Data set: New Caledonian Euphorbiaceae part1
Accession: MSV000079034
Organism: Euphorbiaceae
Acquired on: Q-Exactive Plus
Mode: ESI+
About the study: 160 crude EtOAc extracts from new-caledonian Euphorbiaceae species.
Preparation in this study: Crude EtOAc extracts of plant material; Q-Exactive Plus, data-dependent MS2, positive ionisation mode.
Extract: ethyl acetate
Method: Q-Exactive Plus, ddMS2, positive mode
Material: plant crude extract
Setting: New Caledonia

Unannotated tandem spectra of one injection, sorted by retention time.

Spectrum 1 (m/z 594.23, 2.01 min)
- 189.0521; 32
- 190.0576; 5
- 201.0369; 5
- 263.0891; 10
- 297.0758; 7
- 327.0848; 5
- 367.1357; 18
- 381.1159; 22
- 382.1180; 5
- 395.1312; 16
- 396.1384; 100
- 397.1428; 36
- 594.2247; 23

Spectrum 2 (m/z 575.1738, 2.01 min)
- 67.0621; 3
- 103.0396; 3
- 177.0539; 5
- 183.0397; 3
- 270.2979; 3
- 397.6525; 4
- 557.1602; 28
- 575.1706; 100

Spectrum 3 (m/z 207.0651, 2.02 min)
- 91.0546; 41
- 119.0493; 100
- 119.0855; 4
- 120.0524; 5
- 147.0440; 89
- 148.0473; 7
- 149.0231; 4
- 149.0962; 4
- 157.0395; 10
- 164.0466; 4
- 175.0389; 85
- 176.0420; 7
- 179.0700; 12
- 184.9692; 7
- 192.0415; 23
- 207.0652; 33

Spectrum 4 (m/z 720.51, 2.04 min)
- 380.2527; 2
- 475.3240; 3
- 493.3378; 2
- 588.4128; 1
- 606.4203; 2
- 720.5067; 100

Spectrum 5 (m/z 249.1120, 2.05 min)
- 129.0698; 22
- 131.0855; 34
- 143.0855; 8
- 145.0648; 8
- 157.0646; 15
- 159.0803; 73
- 160.0835; 8
- 161.0959; 22
- 169.0760; 7
- 170.0721; 7
- 171.0800; 16
- 173.0594; 7
- 187.0752; 52
- 188.0796; 7
- 189.0908; 28
- 199.0749; 10
- 204.0780; 35
- 205.0846; 7
- 216.0777; 12
- 221.1162; 7
- 231.1014; 20
- 249.1118; 100

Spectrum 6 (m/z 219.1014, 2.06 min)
- 65.0744; 6
- 129.0697; 16
- 131.0856; 37
- 134.9560; 12
- 141.0698; 22
- 144.0569; 8
- 150.9509; 10
- 157.0647; 22
- 158.0722; 8
- 159.0803; 37
- 159.1164; 8
- 160.0515; 8
- 169.0646; 17
- 174.0673; 51
- 175.0750; 23
- 186.0680; 13
- 187.0745; 10
- 189.0909; 100
- 190.0941; 12
- 192.9613; 18
- 201.0905; 42
- 219.1012; 76

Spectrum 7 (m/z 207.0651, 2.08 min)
- 91.0546; 36
- 119.0493; 100
- 119.0857; 7
- 120.0525; 5
- 147.0440; 89
- 147.0805; 6
- 147.1169; 4
- 148.0476; 6
- 149.0237; 4
- 149.0959; 8
- 157.0398; 10
- 161.0600; 10
- 161.0955; 7
- 164.0462; 7
- 174.0310; 5
- 175.0389; 96
- 176.0429; 7
- 179.0704; 20
- 184.9690; 15
- 189.0911; 5
- 192.0414; 26
- 207.0652; 48

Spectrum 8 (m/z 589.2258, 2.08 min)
- 177.0547; 2
- 192.2070; 1
- 397.1260; 10
- 397.4742; 2
- 427.1371; 2
- 428.1460; 2
- 429.1467; 2
- 443.1648; 11
- 444.1717; 2
- 574.1935; 5
- 589.2256; 100

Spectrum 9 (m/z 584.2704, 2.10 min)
- 71.0497; 8
- 85.0288; 10
- 187.0755; 6
- 219.1014; 5
- 233.1171; 7
- 249.1119; 100
- 250.1152; 23

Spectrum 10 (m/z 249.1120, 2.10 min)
- 129.0701; 20
- 131.0856; 31
- 143.0857; 9
- 144.0570; 6
- 145.0650; 7
- 157.0647; 17
- 159.0804; 76
- 160.0841; 7
- 161.0961; 23
- 170.0724; 9
- 171.0804; 17
- 173.0596; 6
- 187.0753; 53
- 188.0793; 7
- 189.0909; 26
- 199.0750; 12
- 204.0781; 32
- 205.0847; 7
- 216.0778; 13
- 221.1164; 6
- 231.1017; 25
- 249.1120; 100

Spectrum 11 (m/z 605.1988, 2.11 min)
- 64.9319; 100
- 73.0080; 13
- 208.1224; 16
- 251.1137; 13
- 298.0327; 13
- 325.7522; 13
- 561.1950; 19
- 587.1703; 18
- 597.5840; 16

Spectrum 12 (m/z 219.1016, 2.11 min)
- 129.0700; 12
- 131.0855; 31
- 134.9562; 7
- 141.0698; 16
- 150.9511; 5
- 156.0734; 7
- 157.0647; 19
- 158.0725; 6
- 159.0804; 35
- 161.0959; 4
- 169.0645; 15
- 170.0724; 7
- 174.0675; 48
- 175.0751; 16
- 186.0672; 11
- 187.0753; 8
- 189.0909; 100
- 190.0945; 11
- 191.1070; 5
- 192.9617; 4
- 201.0908; 42
- 219.1013; 56

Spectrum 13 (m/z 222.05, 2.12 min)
- 107.0494; 28
- 135.0441; 15
- 162.0311; 10
- 163.0389; 59
- 179.0339; 9
- 190.0260; 74
- 191.0338; 6
- 194.0572; 5
- 195.0651; 11
- 207.0288; 18
- 208.0366; 100

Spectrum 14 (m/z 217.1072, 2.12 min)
- 55.0549; 9
- 83.0496; 19
- 85.0653; 4
- 87.0445; 5
- 89.0237; 4
- 89.0602; 9
- 101.0600; 14
- 111.0443; 61
- 127.0755; 7
- 129.0547; 9
- 155.0702; 100
- 156.0736; 7
- 173.0808; 40
- 217.1069; 21

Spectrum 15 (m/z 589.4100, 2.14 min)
- 63.9901; 1
- 63.9939; 1
- 589.4125; 100

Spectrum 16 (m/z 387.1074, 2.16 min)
- 167.0704; 13
- 203.0341; 21
- 251.0701; 9
- 279.0651; 11
- 280.0724; 11
- 283.0964; 11
- 297.0752; 16
- 308.0677; 16
- 309.0738; 11
- 311.0910; 18
- 323.0543; 10
- 325.0699; 12
- 336.0626; 30
- 337.0695; 20
- 338.0765; 10
- 339.0496; 26
- 353.0649; 16
- 354.0730; 52
- 357.0964; 60
- 358.0986; 9
- 369.0967; 100
- 370.1003; 14

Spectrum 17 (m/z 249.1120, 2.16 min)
- 64.0152; 10
- 129.0699; 17
- 131.0855; 29
- 143.0856; 7
- 144.0572; 6
- 145.0646; 7
- 157.0648; 17
- 159.0803; 67
- 160.0833; 7
- 161.0959; 19
- 169.0767; 7
- 171.0802; 15
- 173.0594; 7
- 187.0753; 54
- 189.0909; 30
- 199.0752; 9
- 204.0780; 32
- 205.0848; 6
- 216.0782; 12
- 221.1172; 7
- 231.1013; 20
- 249.1119; 100

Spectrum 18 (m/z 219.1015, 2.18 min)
- 129.0699; 13
- 131.0855; 27
- 141.0697; 17
- 157.0646; 19
- 158.0725; 7
- 159.0803; 27
- 169.0645; 14
- 170.0721; 5
- 174.0674; 48
- 175.0748; 12
- 186.0673; 12
- 189.0908; 100
- 190.0942; 10
- 191.1067; 5
- 201.0908; 41
- 219.1013; 45

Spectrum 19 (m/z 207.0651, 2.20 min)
- 91.0546; 39
- 119.0492; 100
- 119.0858; 5
- 120.0527; 7
- 147.0439; 88
- 147.0808; 4
- 148.0469; 6
- 149.0960; 7
- 151.0754; 4
- 157.0394; 9
- 161.0596; 8
- 161.0959; 4
- 164.0466; 6
- 175.0388; 82
- 176.0425; 7
- 179.0702; 17
- 184.9691; 11
- 189.0910; 7
- 192.0413; 17
- 207.0649; 36

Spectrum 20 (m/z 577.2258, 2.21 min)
- 153.8568; 5
- 181.0500; 5
- 189.0522; 21
- 243.0848; 21
- 332.0985; 7
- 385.0724; 12
- 388.7406; 6
- 577.2242; 100

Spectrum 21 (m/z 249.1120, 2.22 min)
- 64.9438; 10
- 129.0700; 19
- 131.0855; 37
- 133.0647; 8
- 143.0854; 10
- 145.0647; 8
- 157.0643; 21
- 159.0803; 76
- 161.0959; 23
- 170.0727; 10
- 171.0799; 20
- 173.0597; 8
- 175.0748; 7
- 187.0750; 56
- 189.0908; 36
- 199.0750; 10
- 204.0777; 34
- 205.0837; 8
- 216.0778; 14
- 226.9545; 7
- 231.1010; 24
- 249.1117; 100

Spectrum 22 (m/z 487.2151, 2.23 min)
- 275.0737; 1
- 335.0946; 21
- 336.0969; 1
- 355.1727; 10
- 356.1753; 1
- 487.2146; 100

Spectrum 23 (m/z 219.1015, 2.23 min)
- 129.0698; 14
- 131.0855; 31
- 141.0696; 18
- 150.9509; 4
- 157.0646; 18
- 158.0724; 7
- 159.0802; 34
- 161.0956; 5
- 169.0646; 13
- 170.0722; 5
- 174.0674; 46
- 175.0751; 15
- 186.0674; 14
- 187.0752; 5
- 189.0908; 100
- 190.0943; 9
- 191.1063; 6
- 192.9621; 4
- 201.0909; 39
- 202.0939; 4
- 219.1011; 46

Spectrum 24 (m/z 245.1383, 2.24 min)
- 55.0549; 24
- 57.0342; 22
- 67.0548; 14
- 69.0341; 8
- 69.0705; 4
- 79.0547; 8
- 81.0703; 9
- 83.0860; 35
- 93.0702; 5
- 97.1015; 100
- 98.1048; 6
- 107.0858; 24
- 125.0961; 94
- 126.0995; 6
- 135.0804; 8
- 153.0908; 4
- 171.1013; 10
- 189.1120; 21
- 245.1379; 9

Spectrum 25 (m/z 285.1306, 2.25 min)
- 114.0918; 7
- 129.9713; 2
- 161.0599; 3
- 166.1801; 2
- 185.9976; 2
- 193.0659; 2
- 221.0598; 4
- 225.0908; 12
- 229.0919; 18
- 230.0942; 3
- 247.1035; 10
- 253.0857; 15
- 254.0947; 2
- 261.0438; 2
- 267.1044; 3
- 270.0882; 3
- 285.1321; 100

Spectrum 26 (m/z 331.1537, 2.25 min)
- 91.0547; 12
- 119.0493; 17
- 129.0699; 12
- 137.0596; 100
- 149.0597; 19
- 151.0752; 97
- 157.0647; 22
- 161.0594; 19
- 163.0751; 26
- 174.0679; 9
- 189.0908; 34
- 195.0803; 24
- 221.0601; 15
- 221.0960; 19
- 223.0749; 13
- 225.0906; 18
- 227.1064; 62
- 253.0857; 31
- 253.1220; 29
- 255.1012; 31
- 267.1016; 14
- 285.1113; 28

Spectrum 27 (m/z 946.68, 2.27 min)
- 493.3377; 1
- 588.4123; 1
- 606.4171; 1
- 946.6745; 100

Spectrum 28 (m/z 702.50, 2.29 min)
- 701.4935; 100
- 702.4965; 87

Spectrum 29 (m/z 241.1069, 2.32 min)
- 67.0549; 6
- 68.9976; 2
- 69.0706; 2
- 71.0134; 3
- 84.9600; 2
- 93.0702; 3
- 95.0859; 30
- 101.0236; 21
- 107.0858; 2
- 111.0078; 2
- 117.0700; 5
- 123.0806; 7
- 135.0805; 8
- 139.0392; 2
- 139.0754; 4
- 141.0911; 4
- 153.0545; 26
- 163.0753; 12
- 167.0701; 3
- 177.0908; 4
- 181.0858; 6
- 241.1069; 100

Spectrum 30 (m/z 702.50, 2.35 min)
- 701.4936; 100
- 702.4965; 88

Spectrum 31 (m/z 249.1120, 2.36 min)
- 129.0699; 22
- 131.0855; 33
- 141.0694; 7
- 143.0854; 9
- 145.0645; 8
- 157.0647; 18
- 159.0803; 74
- 161.0959; 24
- 170.0721; 8
- 171.0801; 15
- 173.0596; 7
- 187.0752; 53
- 188.0796; 7
- 189.0908; 30
- 199.0751; 10
- 203.0704; 7
- 204.0779; 35
- 205.0845; 7
- 216.0780; 13
- 221.1167; 7
- 231.1013; 24
- 249.1119; 100

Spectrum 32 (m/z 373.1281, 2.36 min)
- 103.0543; 6
- 105.0702; 17
- 106.0414; 9
- 114.0914; 6
- 121.0652; 10
- 131.0492; 14
- 133.0648; 53
- 147.0440; 15
- 149.0232; 13
- 149.0596; 76
- 153.0545; 19
- 161.0596; 30
- 163.0387; 11
- 163.0751; 7
- 165.0546; 16
- 177.0545; 100
- 178.0618; 15
- 179.0700; 8
- 181.0488; 6
- 187.0747; 9
- 193.0495; 19
- 215.0703; 7

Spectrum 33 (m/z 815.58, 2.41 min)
- 64.0411; 1
- 64.0448; 5
- 439.0581; 1
- 815.5816; 100

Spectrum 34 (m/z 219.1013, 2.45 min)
- 129.0697; 17
- 131.0488; 5
- 131.0854; 28
- 141.0696; 19
- 157.0645; 19
- 158.0724; 7
- 159.0803; 33
- 159.1163; 5
- 161.0959; 5
- 169.0641; 16
- 170.0712; 5
- 174.0673; 49
- 175.0749; 24
- 186.0673; 12
- 187.0746; 5
- 189.0907; 100
- 190.0946; 8
- 191.1059; 7
- 192.9618; 4
- 201.0906; 42
- 201.1635; 7
- 219.1010; 82

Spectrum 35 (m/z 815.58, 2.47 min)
- 63.9729; 1
- 63.9773; 7
- 63.9800; 1
- 558.5339; 1
- 815.5801; 100

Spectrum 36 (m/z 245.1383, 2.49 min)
- 57.0342; 8
- 64.0403; 8
- 64.0440; 16
- 67.0549; 8
- 69.0705; 14
- 79.0548; 21
- 81.0702; 15
- 93.0703; 22
- 95.0859; 14
- 107.0858; 9
- 111.1168; 14
- 119.0857; 11
- 121.1012; 100
- 122.1046; 10
- 125.0598; 8
- 135.1167; 34
- 139.1117; 39
- 145.1009; 17
- 163.1115; 38
- 194.9404; 18
- 212.9514; 8
- 245.1379; 13

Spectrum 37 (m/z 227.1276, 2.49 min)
- 55.0549; 8
- 67.0548; 17
- 69.0704; 27
- 71.0497; 7
- 79.0547; 40
- 81.0703; 31
- 83.0496; 9
- 93.0702; 54
- 95.0858; 23
- 97.0651; 7
- 107.0493; 8
- 107.0857; 17
- 111.1170; 12
- 119.0856; 14
- 121.0651; 7
- 121.1012; 100
- 122.1045; 10
- 125.0598; 6
- 135.1167; 22
- 139.1116; 24
- 145.1010; 17
- 163.1115; 18

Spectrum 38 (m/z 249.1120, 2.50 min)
- 128.0623; 6
- 129.0699; 18
- 131.0855; 33
- 143.0854; 9
- 145.0650; 8
- 157.0647; 15
- 159.0804; 77
- 160.0837; 6
- 161.0960; 22
- 171.0802; 18
- 173.0595; 6
- 187.0752; 51
- 188.0800; 6
- 189.0908; 27
- 199.0753; 11
- 203.0704; 6
- 204.0780; 30
- 205.0838; 6
- 216.0781; 13
- 221.1169; 7
- 231.1015; 20
- 249.1120; 100

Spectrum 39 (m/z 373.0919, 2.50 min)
- 114.0916; 6
- 131.0492; 15
- 146.0362; 8
- 147.0440; 8
- 149.0232; 7
- 149.0597; 6
- 162.0311; 9
- 163.0388; 11
- 164.0471; 4
- 177.0194; 9
- 177.0546; 100
- 178.0266; 6
- 178.0621; 30
- 179.0338; 83
- 180.0371; 5
- 343.0814; 4
- 355.0811; 14

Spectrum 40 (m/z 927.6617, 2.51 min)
- 927.6612; 100

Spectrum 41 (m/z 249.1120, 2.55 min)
- 129.0699; 18
- 131.0855; 33
- 143.0854; 10
- 144.0571; 6
- 145.0647; 7
- 157.0649; 15
- 159.0804; 73
- 160.0839; 7
- 161.0961; 23
- 170.0722; 8
- 171.0801; 15
- 173.0593; 7
- 187.0753; 55
- 188.0803; 7
- 189.0909; 29
- 199.0750; 8
- 204.0780; 32
- 205.0844; 7
- 216.0778; 12
- 221.1169; 7
- 231.1014; 23
- 249.1119; 100

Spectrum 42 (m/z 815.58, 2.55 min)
- 177.0553; 2
- 694.0570; 1
- 812.9525; 1
- 815.5804; 100

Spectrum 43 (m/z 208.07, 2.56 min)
- 91.0546; 3
- 119.0492; 5
- 121.0649; 6
- 136.0518; 10
- 147.0440; 4
- 148.0518; 12
- 149.0599; 5
- 151.0752; 67
- 152.0786; 11
- 163.0388; 8
- 163.0751; 6
- 164.0462; 3
- 175.0387; 3
- 179.0701; 53
- 180.0735; 11
- 191.0336; 10
- 192.0414; 31
- 193.0450; 6
- 208.0683; 100

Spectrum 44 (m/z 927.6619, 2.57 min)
- 189.0528; 1
- 591.2386; 3
- 927.6611; 100

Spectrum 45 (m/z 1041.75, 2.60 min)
- 1040.7452; 85
- 1041.7476; 100

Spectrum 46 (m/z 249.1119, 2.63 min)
- 129.0699; 19
- 131.0855; 35
- 141.0697; 7
- 143.0853; 11
- 145.0649; 10
- 157.0647; 16
- 159.0802; 73
- 160.0834; 7
- 161.0959; 25
- 169.0759; 6
- 171.0800; 27
- 173.0591; 10
- 187.0751; 57
- 188.0795; 7
- 189.0907; 31
- 199.0751; 10
- 204.0778; 35
- 205.0842; 7
- 216.0779; 12
- 221.1159; 8
- 231.1011; 22
- 249.1118; 100

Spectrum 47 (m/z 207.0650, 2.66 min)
- 64.0582; 4
- 91.0546; 12
- 119.0492; 30
- 121.0651; 3
- 133.0648; 2
- 136.0519; 5
- 147.0439; 29
- 148.0516; 2
- 149.0593; 3
- 151.0751; 15
- 161.0595; 6
- 161.0960; 2
- 163.0388; 2
- 164.0465; 11
- 174.0313; 3
- 175.0388; 21
- 176.0830; 16
- 179.0701; 23
- 184.9690; 3
- 189.0902; 2
- 192.0414; 14
- 207.0650; 100

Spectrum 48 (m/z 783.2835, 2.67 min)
- 63.9935; 4
- 189.0520; 78
- 190.0590; 10
- 429.1519; 13
- 430.1572; 4
- 444.1751; 19
- 445.1827; 100
- 446.1857; 13
- 783.2828; 26

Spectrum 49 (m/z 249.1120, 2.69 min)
- 64.0237; 9
- 129.0698; 21
- 131.0854; 35
- 143.0852; 8
- 145.0648; 10
- 157.0645; 16
- 159.0802; 68
- 161.0958; 24
- 169.0758; 7
- 170.0719; 7
- 171.0801; 19
- 173.0595; 9
- 187.0750; 54
- 188.0796; 8
- 189.0906; 29
- 199.0750; 10
- 204.0777; 31
- 205.0841; 8
- 216.0780; 12
- 221.1158; 6
- 231.1010; 20
- 249.1116; 100

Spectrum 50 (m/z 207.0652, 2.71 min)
- 63.9047; 8
- 91.0547; 25
- 93.0706; 3
- 119.0494; 68
- 120.0528; 4
- 123.0441; 4
- 136.0520; 8
- 147.0441; 63
- 148.0476; 4
- 149.0601; 3
- 149.0962; 7
- 151.0753; 18
- 157.0401; 5
- 161.0599; 6
- 164.0467; 20
- 174.0311; 4
- 175.0390; 52
- 176.0835; 5
- 179.0703; 31
- 184.9693; 7
- 192.0419; 21
- 207.0652; 100

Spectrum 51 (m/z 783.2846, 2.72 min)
- 177.0549; 6
- 189.0523; 80
- 190.0593; 13
- 361.0876; 4
- 429.1526; 13
- 444.1759; 23
- 445.1837; 100
- 446.1870; 18
- 783.2840; 27

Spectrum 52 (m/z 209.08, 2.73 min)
- 55.0186; 28
- 63.9553; 15
- 91.0547; 20
- 93.0340; 22
- 93.0703; 22
- 95.0495; 10
- 103.0545; 12
- 106.0417; 43
- 121.0651; 71
- 125.0601; 19
- 131.0494; 11
- 145.0284; 12
- 149.0599; 100
- 153.0909; 12
- 167.0706; 13
- 177.0548; 52
- 181.0500; 21
- 181.0864; 15
- 185.9283; 10
- 191.0704; 16
- 203.9385; 29
- 209.0812; 21

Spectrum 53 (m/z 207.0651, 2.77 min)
- 91.0545; 35
- 119.0492; 100
- 120.0524; 6
- 121.0649; 5
- 123.0440; 5
- 136.0517; 9
- 147.0439; 91
- 148.0469; 7
- 149.0231; 4
- 149.0592; 5
- 151.0751; 17
- 157.0392; 10
- 161.0596; 9
- 164.0466; 32
- 174.0311; 8
- 175.0388; 71
- 176.0428; 5
- 179.0701; 46
- 184.9689; 9
- 192.0414; 29
- 207.0649; 96

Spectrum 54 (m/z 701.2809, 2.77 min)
- 114.0914; 8
- 137.0594; 10
- 145.0283; 16
- 163.0748; 4
- 177.0544; 100
- 178.0580; 6

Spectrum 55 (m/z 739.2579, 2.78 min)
- 114.0915; 13
- 131.0489; 5
- 137.0594; 4
- 145.0279; 9
- 159.0420; 5
- 167.0698; 9
- 172.0488; 4
- 177.0544; 28
- 231.0630; 9
- 233.0781; 4
- 349.1266; 4
- 361.0909; 12
- 377.0836; 20
- 401.1583; 5
- 513.1709; 13
- 527.1548; 22
- 541.1676; 34
- 542.1761; 40
- 543.1819; 16
- 555.1836; 10
- 724.9957; 5
- 739.2563; 100

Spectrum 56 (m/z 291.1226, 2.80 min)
- 81.0702; 18
- 95.0858; 10
- 105.0704; 9
- 119.0858; 11
- 121.0645; 10
- 131.0855; 13
- 135.0806; 12
- 149.0963; 16
- 159.0803; 24
- 161.0962; 12
- 170.0724; 14
- 171.0800; 14
- 187.0750; 27
- 189.0913; 16
- 198.0668; 10
- 199.0751; 12
- 204.0776; 11
- 216.0780; 27
- 231.1011; 75
- 249.1118; 100
- 250.1148; 10
- 291.1246; 43

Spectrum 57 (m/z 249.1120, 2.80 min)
- 72.0814; 7
- 129.0698; 21
- 131.0854; 38
- 143.0851; 9
- 145.0648; 8
- 157.0646; 18
- 159.0802; 78
- 161.0959; 24
- 170.0722; 8
- 171.0802; 20
- 175.0748; 7
- 187.0751; 53
- 189.0907; 31
- 199.0748; 11
- 203.0700; 7
- 204.0778; 37
- 205.0842; 7
- 216.0777; 13
- 219.1009; 7
- 221.1163; 7
- 231.1011; 24
- 249.1117; 100

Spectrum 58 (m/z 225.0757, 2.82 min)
- 91.0545; 5
- 93.0702; 4
- 109.0650; 4
- 137.0592; 5
- 138.0674; 11
- 149.0596; 6
- 153.0909; 10
- 165.0069; 4
- 165.0544; 13
- 166.0628; 5
- 167.0706; 6
- 175.0386; 5
- 179.0701; 29
- 180.0418; 9
- 183.0650; 10
- 192.0414; 13
- 195.0652; 8
- 210.0520; 100
- 211.0555; 9
- 225.0751; 49

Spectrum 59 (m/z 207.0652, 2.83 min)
- 91.0545; 37
- 93.0701; 5
- 103.0543; 5
- 119.0491; 100
- 120.0520; 6
- 121.0647; 6
- 136.0516; 11
- 147.0438; 89
- 148.0469; 7
- 149.0596; 7
- 151.0751; 24
- 157.0393; 8
- 161.0594; 7
- 164.0464; 37
- 174.0303; 7
- 175.0387; 58
- 176.0423; 5
- 177.0540; 6
- 179.0700; 52
- 184.9689; 7
- 192.0414; 29
- 207.0647; 100

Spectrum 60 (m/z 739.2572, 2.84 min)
- 64.0354; 61
- 109.0281; 5
- 114.0915; 18
- 137.0595; 8
- 161.0592; 8
- 167.0702; 7
- 175.0376; 7
- 177.0544; 39
- 207.0652; 9
- 217.0461; 7
- 302.9260; 5
- 361.0882; 18
- 377.0842; 19
- 397.4213; 5
- 401.1572; 6
- 443.1648; 5
- 513.1703; 20
- 527.1508; 26
- 541.1695; 43
- 542.1742; 40
- 543.1816; 21
- 739.2539; 100

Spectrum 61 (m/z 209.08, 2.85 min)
- 55.0185; 19
- 75.0445; 9
- 91.0545; 22
- 93.0337; 25
- 93.0700; 20
- 95.0494; 10
- 103.0543; 14
- 106.0415; 46
- 121.0648; 67
- 125.0596; 20
- 131.0491; 11
- 149.0595; 100
- 150.0627; 9
- 153.0547; 8
- 153.0907; 16
- 167.0703; 17
- 177.0545; 50
- 181.0861; 11
- 185.9274; 9
- 191.0700; 13
- 203.9380; 25
- 209.0800; 23

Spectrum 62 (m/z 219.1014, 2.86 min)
- 95.0856; 12
- 129.0697; 18
- 131.0489; 14
- 131.0854; 48
- 134.9560; 13
- 141.0699; 21
- 145.1010; 14
- 147.0803; 16
- 157.0648; 22
- 158.0726; 34
- 159.0804; 52
- 159.1164; 18
- 169.0643; 15
- 173.0959; 22
- 174.0673; 46
- 175.0751; 41
- 186.0672; 15
- 187.0746; 21
- 189.0907; 100
- 191.1063; 28
- 201.0909; 48
- 219.1007; 72

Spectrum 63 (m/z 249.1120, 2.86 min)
- 129.0699; 16
- 131.0855; 29
- 143.0856; 8
- 145.0646; 7
- 157.0647; 15
- 159.0803; 58
- 160.0835; 6
- 161.0959; 19
- 169.0761; 5
- 170.0719; 5
- 171.0802; 14
- 173.0590; 6
- 175.0753; 5
- 187.0752; 47
- 188.0798; 6
- 189.0908; 24
- 199.0749; 9
- 204.0779; 28
- 216.0783; 9
- 221.1165; 7
- 231.1014; 20
- 249.1119; 100
